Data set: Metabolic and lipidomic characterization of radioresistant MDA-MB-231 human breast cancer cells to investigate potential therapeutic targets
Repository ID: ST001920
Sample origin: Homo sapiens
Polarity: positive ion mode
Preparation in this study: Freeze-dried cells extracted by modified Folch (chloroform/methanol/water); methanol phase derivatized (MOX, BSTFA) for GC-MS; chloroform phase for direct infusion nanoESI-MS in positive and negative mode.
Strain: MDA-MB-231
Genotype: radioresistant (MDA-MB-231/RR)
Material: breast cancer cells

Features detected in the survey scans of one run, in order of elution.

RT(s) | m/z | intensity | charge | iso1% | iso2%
40 | 684.8 | 1.9e4 | - | - | -
40 | 596.9 | 1.6e4 | - | - | -
41 | 703.5 | 3.2e4 | - | - | -
41 | 825.2 | 2.3e4 | - | - | -
41 | 508.7 | 2.2e4 | - | - | -
41 | 612.4 | 2.1e4 | - | - | -
41 | 897.5 | 2.0e4 | - | - | -
41 | 600.9 | 2.0e4 | - | - | -
41 | 626.8 | 2.4e4 | - | - | -
41 | 1035.8 | 2.3e4 | - | - | -
41 | 596.0 | 2.2e4 | - | - | -
41 | 718.3 | 2.1e4 | - | - | -
41 | 606.6 | 1.9e4 | - | - | -
41 | 616.4 | 1.8e4 | - | - | -
41 | 777.2 | 1.8e4 | - | - | -
41 | 578.0 | 2.9e4 | - | - | -
41 | 790.7 | 2.2e4 | - | - | -
41 | 706.5 | 2.0e4 | - | - | -
41 | 631.0 | 1.8e4 | - | - | -
41 | 1042.2 | 1.8e4 | - | - | -
41 | 1036.7 | 2.4e4 | - | - | -
41 | 825.9 | 2.3e4 | - | - | -
41 | 1035.1 | 2.1e4 | - | - | -
41 | 1034.1 | 2.0e4 | 1 | 94 | -
41 | 792.7 | 2.0e4 | 1 | 70 | -
41 | 693.1 | 1.8e4 | - | - | -
41 | 810.3 | 2.7e4 | - | - | -
41 | 592.0 | 2.3e4 | - | - | -
41 | 623.0 | 2.2e4 | - | - | -
41 | 813.2 | 1.9e4 | - | - | -
41 | 825.6 | 1.7e4 | - | - | -
41 | 586.1 | 3.2e4 | - | - | -
41 | 684.2 | 2.7e4 | - | - | -
41 | 834.7 | 2.2e4 | - | - | -
41 | 791.4 | 2.1e4 | - | - | -
41 | 809.6 | 2.0e4 | - | - | -
41 | 809.0 | 1.8e4 | - | - | -
41 | 1018.9 | 1.8e4 | - | - | -
41 | 958.3 | 1.7e4 | - | - | -
41 | 782.2 | 2.1e4 | - | - | -
41 | 616.0 | 2.0e4 | - | - | -
41 | 759.8 | 3.3e4 | - | - | -
41 | 613.0 | 2.8e4 | - | - | -
41 | 584.5 | 2.5e4 | - | - | -
41 | 1057.5 | 2.1e4 | - | - | -
41 | 766.4 | 2.0e4 | - | - | -
41 | 705.3 | 1.9e4 | - | - | -
41 | 1038.1 | 1.8e4 | 1 | 88 | -
41 | 583.0 | 1.8e4 | - | - | -
42 | 593.9 | 3.2e4 | - | - | -
42 | 782.5 | 2.8e4 | - | - | -
42 | 834.3 | 2.5e4 | 1 | 71 | -
42 | 1038.8 | 1.9e4 | - | - | -
42 | 830.7 | 1.8e4 | - | - | -
42 | 522.9 | 1.8e4 | - | - | -
42 | 828.4 | 1.7e4 | - | - | -
42 | 576.8 | 3.1e4 | - | - | -
42 | 733.4 | 3.1e4 | - | - | -
42 | 832.4 | 3.0e4 | - | - | -
42 | 797.7 | 2.8e4 | - | - | -
42 | 774.6 | 2.8e4 | - | - | -
42 | 734.5 | 2.7e4 | - | - | -
42 | 810.9 | 2.0e4 | - | - | -
42 | 619.1 | 1.7e4 | - | - | -
42 | 485.0 | 1.7e4 | - | - | -
42 | 590.8 | 3.2e4 | - | - | -
42 | 576.7 | 2.7e4 | - | - | -
42 | 532.1 | 2.6e4 | - | - | -
42 | 799.3 | 2.6e4 | - | - | -
42 | 831.6 | 2.0e4 | - | - | -
42 | 744.6 | 1.8e4 | - | - | -
42 | 829.6 | 1.7e4 | - | - | -
42 | 1169.4 | 2.2e4 | - | - | -
42 | 826.6 | 1.8e4 | - | - | -
42 | 1014.1 | 3.3e4 | - | - | -
42 | 615.1 | 3.0e4 | - | - | -
42 | 641.2 | 2.6e4 | - | - | -
42 | 824.9 | 2.6e4 | - | - | -
42 | 1009.9 | 2.4e4 | - | - | -
42 | 812.6 | 1.9e4 | - | - | -
42 | 719.4 | 1.8e4 | - | - | -
42 | 670.4 | 1.7e4 | - | - | -
42 | 811.9 | 1.7e4 | - | - | -
42 | 1041.2 | 1.7e4 | - | - | -
42 | 784.6 | 2.8e4 | - | - | -
42 | 768.5 | 2.6e4 | 1 | 55 | -
42 | 811.4 | 2.0e4 | - | - | -
42 | 790.7 | 1.8e4 | - | - | -
42 | 814.1 | 1.8e4 | - | - | -
42 | 763.4 | 1.7e4 | - | - | -
42 | 1032.4 | 1.6e4 | - | - | -
42 | 610.0 | 3.2e4 | - | - | -
42 | 896.5 | 2.6e4 | - | - | -
42 | 1168.3 | 2.3e4 | - | - | -
42 | 642.8 | 2.0e4 | - | - | -
42 | 1044.1 | 1.8e4 | - | - | -
42 | 827.4 | 1.8e4 | - | - | -
42 | 959.6 | 1.6e4 | - | - | -
42 | 823.5 | 2.4e4 | - | - | -
42 | 702.2 | 2.3e4 | - | - | -
